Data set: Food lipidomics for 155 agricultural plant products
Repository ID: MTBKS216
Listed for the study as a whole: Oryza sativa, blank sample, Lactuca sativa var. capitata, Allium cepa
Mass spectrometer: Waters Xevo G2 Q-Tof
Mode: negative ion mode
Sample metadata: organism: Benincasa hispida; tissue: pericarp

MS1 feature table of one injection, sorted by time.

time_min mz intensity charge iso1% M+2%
1.68 223.840 2.1e2 - - -
1.69 106.041 2.5e2 - - -
1.69 101.934 1.8e2 - - -
1.69 671.452 2.5e2 - - -
1.70 162.840 4.4e2 - - -
1.71 263.892 3.2e2 - - -
1.71 322.715 4.3e2 - - -
1.72 160.842 3.6e2 - - -
1.72 144.879 2.2e2 - - -
1.72 564.332 4.1e2 - - -
1.72 259.820 3.6e2 - - -
1.72 121.038 3.1e2 - - -
1.72 324.705 2.8e2 - - -
1.72 144.921 2.8e2 - - -
1.73 199.804 5.6e2 - - -
1.74 299.866 3.1e2 - - -
1.74 123.055 2.3e2 - - -
1.74 134.038 1.7e2 - - -
1.74 101.937 1.7e2 - - -
1.75 476.283 4.4e2 - - -
1.76 107.026 2.3e2 - - -
1.76 322.712 3.8e2 - - -
1.76 299.861 3.8e2 - - -
1.76 106.038 1.8e2 - - -
1.77 320.718 2.4e2 - - -
1.77 299.204 2.0e2 - - -
1.78 297.870 2.8e2 - - -
1.78 259.817 2.0e2 - - -
1.79 144.925 3.0e2 - - -
1.79 144.885 2.7e2 - - -
1.79 340.204 2.0e2 - - -
1.79 180.842 5.9e2 - - -
1.79 339.915 2.1e2 - - -
1.80 142.880 2.3e2 - - -
1.80 124.051 1.7e2 - - -
1.81 243.903 3.0e2 - - -
1.81 220.846 5.3e2 - - -
1.81 121.043 5.3e2 - - -
1.81 340.195 3.6e2 - - -
1.81 255.820 5.9e2 - - -
1.82 261.893 5.7e2 - - -
1.82 561.322 3.2e2 - - -
1.82 123.053 2.2e2 - - -
1.83 195.812 5.9e2 - - -
1.83 648.115 1.7e2 - - -
1.84 158.976 4.7e2 - - -
1.87 223.841 2.3e2 - - -
1.87 199.808 5.2e2 - - -
1.87 162.841 3.7e2 - - -
1.87 259.818 2.2e2 - - -
1.87 189.863 1.9e2 - - -
1.87 101.934 1.7e2 - - -
1.88 297.870 3.4e2 - - -
1.88 243.901 2.9e2 - - -
1.88 100.937 6.6e2 - - -
1.88 134.035 2.2e2 - - -
1.88 671.473 1.8e2 - - -
1.89 324.712 2.0e2 - - -
1.89 322.717 2.6e2 - - -
1.89 106.040 2.4e2 - - -
1.89 423.255 2.3e2 - - -
1.90 222.831 1.8e2 - - -
1.90 187.859 1.7e2 - - -
1.90 180.838 4.8e2 - - -
1.90 119.024 1.7e2 - - -
1.90 299.868 2.6e2 - - -
1.91 320.714 3.2e2 - - -
1.91 137.011 3.0e2 - - -
1.91 121.042 2.5e2 - - -
1.91 159.067 2.1e2 - - -
1.91 263.886 4.3e2 - - -
1.92 107.024 2.7e2 - - -
1.92 141.867 1.9e2 - - -
1.93 187.858 1.7e2 - - -
1.93 162.837 2.3e2 - - -
1.93 669.440 2.0e2 - - -
1.94 160.845 2.9e2 - - -
1.94 116.927 2.3e2 - - -
1.94 130.046 1.7e2 - - -
1.94 158.975 4.3e2 - - -
1.94 299.864 3.1e2 - - -
1.95 137.005 2.1e2 - - -
1.96 134.036 2.7e2 - - -
1.96 144.883 2.6e2 - - -
1.96 148.048 2.5e2 - - -
1.97 121.041 3.0e2 - - -
1.97 160.840 4.8e2 - - -
1.97 142.881 2.4e2 - - -
1.98 669.438 3.4e2 - - -
1.98 158.979 3.5e2 - - -
1.98 223.840 3.4e2 - - -
1.99 299.201 2.3e2 - - -
1.99 187.863 1.9e2 - - -
2.00 106.036 2.1e2 - - -
2.00 263.893 2.7e2 - - -
2.01 243.895 4.6e2 - - -
2.01 261.890 3.6e2 - - -
2.01 137.008 2.2e2 - - -
2.01 339.917 1.9e2 - - -
2.01 160.842 2.6e2 - - -
2.01 153.869 1.8e2 - - -
2.02 144.920 3.1e2 - - -
2.02 341.912 2.5e2 - - -
2.02 299.866 3.0e2 - - -
2.02 107.023 2.4e2 - - -
2.03 199.806 4.2e2 - - -
2.03 189.859 2.9e2 - - -
2.03 130.041 2.7e2 - - -
2.03 123.058 1.8e2 - - -
2.03 162.838 3.6e2 - - -
2.03 144.879 3.0e2 - - -
2.03 148.053 1.8e2 - - -
2.04 259.818 3.2e2 - - -
2.04 180.836 5.4e2 - - -
2.04 116.928 2.0e2 - - -
2.05 320.718 5.1e2 - - -
2.05 322.716 4.0e2 - - -
2.05 324.722 2.4e2 - - -
2.06 263.889 3.2e2 - - -
2.06 109.043 3.8e2 - - -
2.07 142.880 3.1e2 - - -
2.07 157.051 2.0e2 - - -
2.08 916.485 3.2e2 - - -
2.08 144.881 2.7e2 - - -
2.08 187.858 1.8e2 - - -
2.08 303.942 1.8e2 - - -
2.08 169.875 1.7e2 - - -
2.10 144.926 2.1e2 - - -
2.10 189.862 1.7e2 - - -
2.11 106.040 3.7e2 - - -
2.11 320.719 2.9e2 - - -
2.12 225.797 3.3e2 - - -
2.12 341.909 2.0e2 - - -
2.12 153.872 3.3e2 - - -
2.12 130.039 2.9e2 - - -
2.12 119.022 2.0e2 - - -
2.12 148.051 1.7e2 - - -
2.12 324.717 2.4e2 - - -
2.13 116.925 2.6e2 - - -
2.13 157.051 1.8e2 - - -
2.13 199.800 6.2e2 - - -
2.14 137.009 2.2e2 - - -
2.15 263.891 3.6e2 - - -
2.15 107.024 2.9e2 - - -
2.16 261.893 3.1e2 - - -
2.16 821.516 2.4e2 - - -
2.16 299.198 2.2e2 - - -
2.17 180.835 5.8e2 - - -
2.18 600.347 5.8e2 1 46 47
2.18 662.330 4.6e2 - - -
2.18 199.804 4.5e2 - - -
2.18 1175.751 2.2e2 - - -
2.19 656.129 1.7e2 - - -
2.20 1058.667 2.6e2 - - -
2.22 171.144 2.4e2 - - -
2.22 263.886 3.4e2 - - -
2.24 693.452 3.1e2 - - -
2.24 243.898 2.4e2 - - -
2.25 320.720 2.4e2 - - -
2.25 144.881 2.3e2 - - -
2.25 299.865 3.3e2 - - -
2.25 134.036 3.0e2 - - -
2.25 116.931 2.0e2 - - -
2.25 261.895 3.1e2 - - -
2.27 162.840 2.9e2 - - -
2.27 160.842 2.7e2 - - -
2.27 243.903 2.7e2 - - -
2.27 144.925 2.1e2 - - -
2.28 134.042 1.8e2 - - -
2.28 223.838 3.2e2 - - -
2.28 299.870 3.1e2 - - -
2.28 600.348 2.6e2 - - -
2.28 199.812 3.1e2 - - -
2.29 255.819 6.2e2 - - -
2.29 130.039 1.7e2 - - -
2.30 182.837 3.3e2 - - -
2.30 121.041 3.1e2 - - -
2.30 243.901 2.5e2 - - -
2.30 118.919 1.7e2 - - -
2.30 671.472 2.0e2 - - -
2.31 199.803 5.0e2 - - -
2.31 142.881 4.5e2 - - -
2.31 261.893 4.3e2 - - -
2.31 180.844 4.3e2 - - -
2.32 225.799 2.0e2 - - -
2.32 200.857 1.9e2 - - -
2.32 144.881 3.1e2 - - -
2.33 823.522 2.2e2 - - -
2.33 123.055 2.0e2 - - -
2.33 243.898 2.3e2 - - -
2.33 142.038 3.4e2 - - -
2.33 134.033 1.7e2 - - -
2.34 297.872 2.9e2 - - -
2.34 303.943 2.5e2 - - -
2.34 301.864 1.7e2 - - -
2.35 259.815 2.2e2 - - -
2.35 299.199 2.1e2 - - -
2.35 255.820 5.9e2 - - -
2.35 101.935 2.7e2 - - -
2.35 164.836 2.6e2 - - -
